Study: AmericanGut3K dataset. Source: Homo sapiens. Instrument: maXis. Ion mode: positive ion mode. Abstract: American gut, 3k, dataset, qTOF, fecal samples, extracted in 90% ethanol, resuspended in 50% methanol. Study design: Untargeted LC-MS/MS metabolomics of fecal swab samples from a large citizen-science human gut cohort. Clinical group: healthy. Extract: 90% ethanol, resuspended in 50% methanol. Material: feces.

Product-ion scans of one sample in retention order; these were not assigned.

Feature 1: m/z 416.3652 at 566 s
tall, above 50% of base peak | 416.3656 / 151.0761
medium, 10-50% | 191.1064 / 152.0820
short, below 10% | 150.0681 / 205.1230 / 123.0817 / 177.0906 / 135.0805 / 373.3060 / 165.0891 / 164.0887 / 178.0940 / 137.0616 / 219.1362 / 414.2965 / 80.9486

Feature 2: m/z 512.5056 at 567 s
tall, above 50% of base peak | 512.5018 / 494.4911
medium, 10-50% | 495.5036 / 228.2328 / 284.2961 / 270.2786 / 252.2729
short, below 10% | 242.2498 / 285.2982 / 509.4218 / 476.4712 / 238.2510 / 184.0984 / 510.4090 / 510.4822 / 256.2587 / 137.1335 / 492.4639 / 270.2477 / 264.2642 / 509.5826 / 388.1632

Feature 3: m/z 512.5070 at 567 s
tall, above 50% of base peak | 512.5109 / 494.4996
medium, 10-50% | 495.5019 / 284.2948 / 252.2667 / 270.2837 / 228.2332 / 266.2870 / 285.3010 / 509.4203 / 242.2479 / 510.4209 / 496.4109 / 111.1158 / 509.2398
short, below 10% | 226.2468 / 496.5012 / 311.1768 / 256.2709 / 465.3864 / 494.7483 / 492.4810

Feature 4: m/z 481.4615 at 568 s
tall, above 50% of base peak | 125.1342 / 256.2774 / 462.4630 / 479.3150 / 478.4449 / 87.0428 / 326.9330 / 462.4264 / 463.4524 / 464.4509 / 83.0859 / 479.2487 / 479.4512 / 111.1166 / 113.1303 / 229.2295
medium, 10-50% | 211.1716 / 278.2563 / 386.3808 / 97.1019 / 136.1213 / 175.1473

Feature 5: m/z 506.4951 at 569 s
tall, above 50% of base peak | 264.2702 / 506.4879
medium, 10-50% | 282.2816 / 252.2705 / 265.2704 / 488.4730 / 462.4069 / 504.2835 / 504.4671 / 503.2675 / 457.2809 / 445.3503
short, below 10% | 236.2395 / 99.0860 / 222.1749 / 351.3597 / 238.2585 / 156.0919 / 200.1016 / 415.2251 / 122.1117 / 253.2830

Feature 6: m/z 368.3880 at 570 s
tall, above 50% of base peak | 368.3932
medium, 10-50% | 366.3716
short, below 10% | 288.2824 / 229.1911 / 158.1525 / 139.1123 / 170.0979 / 282.3127 / 130.1300 / 187.1318 / 301.2927 / 204.1072 / 240.1717 / 129.0656 / 298.3087 / 205.2043 / 149.1352 / 160.1133 / 165.1638 / 201.1638 / 203.1741 / 95.0860

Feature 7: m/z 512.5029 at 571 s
tall, above 50% of base peak | 494.4926 / 512.5023
medium, 10-50% | 495.4971 / 228.2332 / 284.2920 / 510.4294 / 509.4255 / 302.3065
short, below 10% | 294.3144 / 476.4852 / 266.2849 / 256.2588 / 312.3220 / 95.0899 / 199.1498 / 267.2853 / 282.3263 / 242.2577 / 157.1222 / 496.5402 / 510.8474 / 109.1027

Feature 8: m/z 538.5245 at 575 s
tall, above 50% of base peak | 264.2694 / 282.2815 / 520.5098 / 284.2953 / 538.5236
medium, 10-50% | 536.5024 / 518.4959 / 265.2659 / 87.0461 / 256.2644 / 299.3052 / 283.2825 / 252.2693 / 536.4440 / 278.2794 / 292.2986 / 310.3181 / 519.4965 / 521.5010 / 262.2503 / 281.3015 / 311.3014

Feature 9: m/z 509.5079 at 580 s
tall, above 50% of base peak | 509.5031 / 282.2798 / 254.2468
medium, 10-50% | 283.2842 / 271.2769 / 243.2508 / 284.2834 / 281.2907 / 507.3185 / 133.0851 / 253.2645 / 226.2162 / 227.1950 / 253.8856 / 256.2665 / 278.2816 / 327.2142 / 507.4180 / 232.1356
short, below 10% | 154.1317 / 255.2450 / 299.3047

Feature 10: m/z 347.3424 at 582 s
tall, above 50% of base peak | 347.3412
short, below 10% | 109.0753 / 298.8223 / 136.0969 / 345.3244 / 318.3134 / 345.2502 / 219.1759 / 265.0449 / 304.3041

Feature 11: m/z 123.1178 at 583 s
tall, above 50% of base peak | 123.1171
medium, 10-50% | 81.0714
short, below 10% | 95.0966 / 83.0586

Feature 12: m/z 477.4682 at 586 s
tall, above 50% of base peak | 98.9844
medium, 10-50% | 435.3614 / 477.4706 / 237.2228 / 474.4318 / 475.4113
short, below 10% | 183.1085 / 205.1944 / 459.4525 / 268.1640 / 403.1445 / 219.2061 / 135.1233 / 162.1309 / 441.4458 / 101.0623 / 124.9312 / 219.1325 / 175.1585 / 419.2339 / 95.0769 / 265.2193

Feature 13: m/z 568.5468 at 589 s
tall, above 50% of base peak | 565.4481 / 566.4412
medium, 10-50% | 282.2825 / 565.5643 / 310.3146 / 311.3072 / 566.5571 / 264.2701 / 326.2720 / 313.2676 / 552.5349 / 327.2751 / 252.2698 / 265.2728 / 438.3002 / 283.2811 / 227.2035 / 281.2971 / 532.5140
short, below 10% | 551.5299 / 550.5145 / 279.2756

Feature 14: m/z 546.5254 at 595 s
tall, above 50% of base peak | 264.2711 / 546.5221
medium, 10-50% | 282.2788 / 265.2755 / 252.2726
short, below 10% | 544.4318 / 544.4104 / 264.2363 / 528.5091 / 264.2025 / 109.1041 / 529.5137 / 253.2898 / 280.2678 / 163.1541 / 479.3034 / 544.8281 / 229.1977 / 86.0617 / 262.2024 / 134.1079 / 528.4689

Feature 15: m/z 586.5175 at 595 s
tall, above 50% of base peak | 586.5158 / 584.5607
medium, 10-50% | 298.3067 / 566.5475 / 548.5389 / 281.2975 / 567.5511 / 233.2289
short, below 10% | 549.5266 / 151.0726 / 570.5511 / 311.3018 / 583.4909 / 583.3611 / 316.3180 / 568.5786 / 281.0756 / 141.1014 / 184.1293 / 163.1479 / 393.1460 / 280.3069

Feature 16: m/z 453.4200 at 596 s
tall, above 50% of base peak | 453.4203
medium, 10-50% | 187.0329
short, below 10% | 98.9843 / 343.1884 / 170.1566 / 331.2246 / 435.3024 / 336.3429 / 435.4064 / 396.3354 / 425.3955 / 135.1163 / 248.2243 / 451.3663 / 365.2183 / 448.2252 / 450.4055 / 159.1106

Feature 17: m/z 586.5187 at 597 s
tall, above 50% of base peak | 586.5159
medium, 10-50% | 584.5632 / 298.3113 / 566.5511 / 299.3125 / 268.3009 / 280.2979
short, below 10% | 567.5497 / 548.5443 / 281.3061 / 583.3266 / 583.4532 / 584.4211 / 168.1887 / 504.2058 / 315.3130 / 273.7742 / 300.3220 / 97.1063 / 144.0906 / 549.5407 / 566.4850

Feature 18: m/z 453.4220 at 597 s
tall, above 50% of base peak | 453.4238
short, below 10% | 305.2944 / 451.4141 / 157.1257 / 451.2150 / 88.0382 / 97.1050 / 429.8465 / 245.1937 / 284.9995 / 307.1494 / 185.1005 / 105.0351 / 235.1133

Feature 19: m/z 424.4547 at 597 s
tall, above 50% of base peak | 424.4519
medium, 10-50% | 195.1232 / 287.2771 / 121.1024 / 417.7743 / 90.9802 / 190.9883
short, below 10% | 228.2401 / 219.2056 / 379.3322 / 225.0917 / 133.0846 / 151.1460 / 379.9719 / 419.0713 / 115.0756 / 193.1234 / 172.1698 / 191.1793 / 202.1543 / 261.8744 / 422.2601

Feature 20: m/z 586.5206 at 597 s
tall, above 50% of base peak | 586.5155
medium, 10-50% | 584.5624 / 566.5529 / 280.2997 / 567.5529
short, below 10% | 264.2639 / 549.5452 / 548.5308 / 298.3044 / 584.4947 / 268.2702 / 314.3012 / 530.5272 / 460.1184 / 189.1327 / 233.1576 / 141.1007 / 291.1712 / 456.9418 / 569.4781 / 487.4016 / 199.1865

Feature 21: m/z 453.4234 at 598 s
tall, above 50% of base peak | 453.4233
medium, 10-50% | 187.0481
short, below 10% | 451.3917 / 451.2166 / 359.1973 / 384.2635 / 87.0437 / 113.1290 / 186.0598 / 191.1839 / 98.9801 / 331.1962 / 343.2923 / 437.3856 / 227.1973

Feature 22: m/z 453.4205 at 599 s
tall, above 50% of base peak | 453.4205
medium, 10-50% | 187.0391
short, below 10% | 413.2269 / 276.3102 / 450.3891 / 98.9825 / 326.2611 / 99.9890 / 451.3734 / 188.0307 / 267.1738 / 101.8521 / 369.2217 / 413.3714

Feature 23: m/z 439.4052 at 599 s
tall, above 50% of base peak | 439.4053
medium, 10-50% | 437.2361 / 98.9860
short, below 10% | 377.2664 / 437.4035 / 209.2631 / 87.0457 / 85.0927 / 142.0200 / 378.2767 / 116.9926 / 150.1260 / 327.2799 / 344.1968

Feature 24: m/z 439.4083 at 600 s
tall, above 50% of base peak | 439.4058
medium, 10-50% | 437.2379
short, below 10% | 437.3920 / 98.9836 / 100.9887 / 99.1192 / 227.2028 / 109.1031 / 377.2732 / 111.1190 / 177.1616 / 383.3677 / 135.0079 / 406.3823 / 87.0480 / 422.3794 / 268.1788 / 437.1439 / 379.2148

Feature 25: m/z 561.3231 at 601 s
tall, above 50% of base peak | 264.2697 / 546.5266
medium, 10-50% | 561.3275 / 559.3799 / 282.2817 / 292.3036
short, below 10% | 252.2709 / 265.2726 / 559.5114 / 547.5287 / 529.5112 / 293.3058 / 528.4951 / 165.0672 / 254.2528 / 201.1304 / 264.2082 / 515.3054 / 527.4798 / 559.4609 / 320.3341 / 558.5176

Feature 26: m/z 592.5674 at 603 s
tall, above 50% of base peak | 292.3021 / 592.5643
medium, 10-50% | 572.5357 / 573.5467 / 589.3502 / 264.2711 / 554.5193 / 326.3072 / 589.4496 / 280.2626 / 282.2815 / 563.6600 / 574.5474 / 589.5214 / 121.1001 / 354.3457
short, below 10% | 168.0719 / 377.7511 / 87.0433 / 479.3261 / 553.5037 / 95.0827

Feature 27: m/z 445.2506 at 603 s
tall, above 50% of base peak | 399.2376 / 443.3282 / 443.3085
medium, 10-50% | 333.1360 / 443.3948 / 231.1380 / 309.1679 / 443.4303 / 150.1169 / 225.0468 / 341.1969 / 236.1368 / 199.0677 / 310.2503 / 333.8702 / 389.3113 / 97.1011 / 400.2261 / 179.1173 / 335.3478 / 266.0987

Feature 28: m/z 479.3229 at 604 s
tall, above 50% of base peak | 479.3221
medium, 10-50% | 476.4003 / 477.4192
short, below 10% | 311.1382 / 142.9457 / 301.1432 / 477.4512 / 227.1994 / 116.9976 / 135.0511 / 477.2926 / 177.0889 / 476.3150 / 124.9359 / 267.1728 / 436.3603 / 477.3778

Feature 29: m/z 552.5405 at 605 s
tall, above 50% of base peak | 264.2697
medium, 10-50% | 534.5287 / 535.5258 / 282.2800 / 292.3009 / 265.2753
short, below 10% | 278.2784 / 550.4352 / 516.5137 / 293.3017 / 550.6366 / 87.0438 / 517.5105 / 283.2927 / 310.3078 / 207.0423 / 133.0844 / 515.7531 / 534.4745 / 252.2775 / 164.0688 / 549.6423

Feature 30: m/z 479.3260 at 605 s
tall, above 50% of base peak | 479.3234
medium, 10-50% | 477.3118 / 124.9392 / 419.2440 / 267.1714 / 98.9869
short, below 10% | 477.2656 / 311.1331 / 170.0593 / 477.4487 / 244.0852 / 211.2448 / 205.1764 / 83.0776 / 312.8754 / 115.0571 / 228.1995 / 308.2048 / 365.0192 / 437.3417 / 312.1521 / 463.3717

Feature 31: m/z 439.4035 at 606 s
tall, above 50% of base peak | 439.4094
medium, 10-50% | 437.2384 / 437.4014
short, below 10% | 437.1929 / 275.9339 / 202.1692 / 379.2186 / 258.2235 / 437.2970 / 424.2636 / 136.1145 / 300.2860 / 422.3813 / 436.4021 / 98.9866

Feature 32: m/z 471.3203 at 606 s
tall, above 50% of base peak | 468.4085 / 84.0814 / 469.3687 / 469.1661
medium, 10-50% | 469.2286 / 258.2740 / 268.3015 / 468.4807 / 468.4474 / 161.1351 / 451.3623 / 427.2707 / 468.3616

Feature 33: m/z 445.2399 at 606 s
tall, above 50% of base peak | 445.2419
medium, 10-50% | 443.2977 / 443.3422 / 399.2340
short, below 10% | 193.0877 / 442.2675 / 279.1635 / 443.4106 / 387.1924 / 168.1074 / 443.4544 / 443.2354 / 329.2498 / 92.1131 / 187.0372 / 218.1277 / 241.2036 / 443.2061 / 176.1107 / 255.2271 / 439.3865 / 335.3431

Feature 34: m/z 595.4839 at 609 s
tall, above 50% of base peak | 595.4869
medium, 10-50% | 593.5174 / 592.5643 / 592.4910 / 308.2912 / 592.3451 / 535.3489 / 282.2953
short, below 10% | 99.0658 / 249.1729 / 408.1635 / 292.2937 / 525.2822 / 311.2914 / 593.6053 / 85.1017 / 574.5476 / 293.2842 / 295.2903 / 489.5749 / 581.5626 / 326.2986

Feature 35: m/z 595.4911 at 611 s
tall, above 50% of base peak | 595.4892
medium, 10-50% | 593.5044
short, below 10% | 592.5724 / 237.1589 / 578.5146 / 276.9673 / 324.2508 / 509.8370 / 201.1755 / 284.2306 / 509.2910 / 540.4415 / 592.5080 / 185.1347 / 285.2168 / 133.0870 / 288.2751 / 510.5029 / 520.4069 / 575.0258 / 593.5720 / 225.0364

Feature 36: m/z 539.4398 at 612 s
tall, above 50% of base peak | 522.5286 / 284.2933
medium, 10-50% | 539.4374 / 256.2638 / 523.5395 / 537.5288 / 282.2765 / 434.2023 / 536.5073 / 537.2513
short, below 10% | 453.4388 / 266.2791 / 299.0584 / 283.2881 / 328.2956 / 90.9799 / 294.3068 / 523.4781 / 115.9272 / 165.1646 / 240.2641 / 320.8407

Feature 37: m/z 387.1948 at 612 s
tall, above 50% of base peak | 387.1997
medium, 10-50% | 385.2594 / 341.1978
short, below 10% | 306.9617 / 385.3230 / 133.0861 / 369.3862 / 218.1651 / 371.2335 / 205.1253 / 89.0569 / 352.3923 / 384.3597 / 299.1512 / 370.4017 / 352.3532 / 324.3732 / 349.0470 / 385.3709

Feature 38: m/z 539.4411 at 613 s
tall, above 50% of base peak | 539.4372 / 522.5247 / 284.2905
medium, 10-50% | 523.5377 / 256.2651 / 257.2729 / 537.2649 / 537.5357 / 424.4213 / 536.4954 / 520.5143 / 302.2988 / 266.2900 / 504.4837 / 163.1529
short, below 10% | 123.1174 / 537.3149 / 416.2775 / 455.4344 / 527.7832 / 537.4079 / 323.3525

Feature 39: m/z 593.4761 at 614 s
tall, above 50% of base peak | 593.4760
short, below 10% | 591.3719 / 590.3770 / 262.2493 / 591.3391 / 196.8412 / 281.3100 / 310.3091 / 256.2434 / 327.3391 / 553.4900 / 182.0280 / 418.3237 / 431.4616 / 265.2519 / 525.3539 / 573.5511 / 334.2455 / 349.2512 / 379.2452 / 574.5493 / 591.4600

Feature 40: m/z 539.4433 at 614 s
tall, above 50% of base peak | 539.4391 / 284.2959 / 522.5278
medium, 10-50% | 537.2601 / 302.3032 / 282.2880 / 523.5224 / 256.2669 / 285.3035 / 536.4121 / 537.5195 / 184.1176 / 266.2820 / 524.5279 / 257.2212 / 296.2849 / 154.0789 / 255.3010 / 101.0595 / 527.3222 / 233.1322 / 283.2584

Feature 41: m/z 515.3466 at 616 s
tall, above 50% of base peak | 130.0861 / 512.5051 / 513.3823 / 186.0900
medium, 10-50% | 154.9948 / 422.1358 / 135.0696 / 165.0585 / 120.0334 / 131.0937 / 133.0270 / 370.1365 / 470.3238 / 89.0619 / 495.2712 / 242.2450 / 297.0747 / 179.1773 / 479.3242 / 495.8391 / 293.7970 / 472.9650

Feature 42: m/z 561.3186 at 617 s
tall, above 50% of base peak | 559.3753 / 561.3220
medium, 10-50% | 559.5274 / 516.3263 / 263.2352
short, below 10% | 264.2654 / 546.5269 / 558.3672 / 457.2809 / 515.3313 / 559.2995 / 533.3218 / 120.9665 / 558.4385 / 194.1587 / 282.2824 / 310.3106 / 332.2581 / 109.1031 / 512.3729 / 99.0734 / 209.1876

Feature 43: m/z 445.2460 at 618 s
tall, above 50% of base peak | 443.2955
medium, 10-50% | 399.2329 / 140.0687 / 205.1303 / 443.0166 / 253.1681 / 375.2417 / 396.9944 / 335.3434 / 442.2972 / 357.1856 / 443.2229 / 399.1822

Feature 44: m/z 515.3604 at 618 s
tall, above 50% of base peak | 515.3596
medium, 10-50% | 512.5162
short, below 10% | 130.0945 / 469.3475 / 322.1799 / 512.3915 / 381.2690 / 513.4249 / 212.8720 / 283.2700 / 427.2618 / 266.2792 / 470.4345 / 297.1044 / 327.0946 / 310.3033 / 264.2690 / 311.2906 / 171.0809 / 472.3253

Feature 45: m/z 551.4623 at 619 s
tall, above 50% of base peak | 551.4637
medium, 10-50% | 534.5229 / 264.2717 / 293.3020 / 231.2096 / 109.1018 / 250.2583 / 516.5236 / 481.2681 / 535.5332
short, below 10% | 278.2861 / 228.1215 / 549.4352 / 277.7086 / 252.2749 / 480.3291 / 536.5322 / 504.5199 / 271.2393 / 381.2326 / 133.0958 / 232.9729

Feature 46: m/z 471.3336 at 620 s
tall, above 50% of base peak | 471.3308
short, below 10% | 469.3836 / 469.2411 / 468.4261 / 275.2520 / 412.3073 / 469.3047 / 207.2092 / 468.3680 / 402.9549 / 457.4405 / 408.2361 / 369.1283 / 469.5469

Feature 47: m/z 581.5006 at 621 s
tall, above 50% of base peak | 456.4235
medium, 10-50% | 292.2997 / 560.5311 / 527.3954 / 579.4897 / 440.4159 / 579.4380 / 324.3290 / 561.5308 / 578.4948 / 200.1276 / 279.2856 / 562.5323 / 153.1459 / 228.2316 / 279.2641 / 579.3489 / 559.7963 / 81.0673 / 235.1001 / 264.2696 / 564.5024

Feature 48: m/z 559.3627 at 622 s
tall, above 50% of base peak | 556.3989 / 556.3671 / 557.4143 / 410.6863 / 515.4329
medium, 10-50% | 163.1458 / 556.5408 / 557.4843 / 87.0413 / 297.2890 / 556.0349 / 260.2370 / 545.3548 / 229.2176 / 515.3380 / 177.0736 / 556.4646 / 515.1756 / 516.3250 / 309.1895 / 513.3769 / 279.1785

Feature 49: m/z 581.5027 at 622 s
tall, above 50% of base peak | 456.4196 / 581.5101
medium, 10-50% | 560.5518 / 457.4241 / 350.2538 / 579.3503 / 244.1678 / 302.2149 / 198.0898
short, below 10% | 307.1924 / 107.0876 / 264.2688 / 561.5516 / 563.4949 / 296.3025 / 307.3167 / 438.4190 / 456.3271 / 462.2458 / 578.9963 / 386.3713 / 127.0949

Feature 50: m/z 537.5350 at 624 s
tall, above 50% of base peak | 282.2791 / 537.5338
medium, 10-50% | 283.2839 / 281.2927 / 299.3031
short, below 10% | 282.3163 / 535.3254 / 121.1031 / 507.2693 / 101.0705 / 87.0459 / 480.3310 / 527.2996 / 199.0751 / 216.7946 / 312.2964 / 478.4480 / 369.3251 / 481.2648 / 488.8016 / 489.8177 / 535.4552

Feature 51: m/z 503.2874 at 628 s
tall, above 50% of base peak | 503.2830
medium, 10-50% | 501.3334
short, below 10% | 457.2816 / 399.2372 / 447.2800 / 437.1965 / 286.9908 / 335.2246 / 88.0510 / 443.4159 / 426.4082 / 458.3304 / 361.3429 / 460.9173 / 295.1801 / 434.0101 / 500.4321 / 254.9442 / 402.9489 / 458.2806 / 462.9943 / 501.1871

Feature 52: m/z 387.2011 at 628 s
tall, above 50% of base peak | 387.2001
medium, 10-50% | 385.2571
short, below 10% | 341.1925 / 339.2232 / 385.1776 / 95.0882 / 259.1167 / 259.0624 / 189.1652 / 295.0164 / 321.1431 / 168.0714

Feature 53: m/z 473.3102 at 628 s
tall, above 50% of base peak | 471.3311
medium, 10-50% | 470.4266 / 471.4437 / 99.1188 / 406.7198 / 112.1190
short, below 10% | 165.0924 / 234.0958 / 470.4595 / 470.3708 / 355.1614 / 98.9853 / 209.0288 / 191.0632 / 460.3890 / 470.3196

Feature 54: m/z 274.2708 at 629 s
tall, above 50% of base peak | 274.2729
medium, 10-50% | 256.2673
short, below 10% | 191.1770 / 80.9516 / 231.1578 / 82.9420

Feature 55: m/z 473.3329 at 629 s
tall, above 50% of base peak | 471.3292
medium, 10-50% | 471.2894 / 470.4375 / 471.4260 / 86.1034
short, below 10% | 115.0571 / 441.4159 / 135.0431 / 459.2871 / 347.3295 / 357.1564 / 452.3760 / 469.8846

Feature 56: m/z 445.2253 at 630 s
tall, above 50% of base peak | 443.3303 / 399.2303
medium, 10-50% | 442.4426 / 443.2505 / 443.2267 / 87.0447 / 400.1900 / 400.2312 / 341.1887 / 354.2340 / 442.3947 / 181.0520 / 342.2654 / 140.0785 / 180.0678 / 398.2269 / 427.3581 / 151.1448 / 340.2479
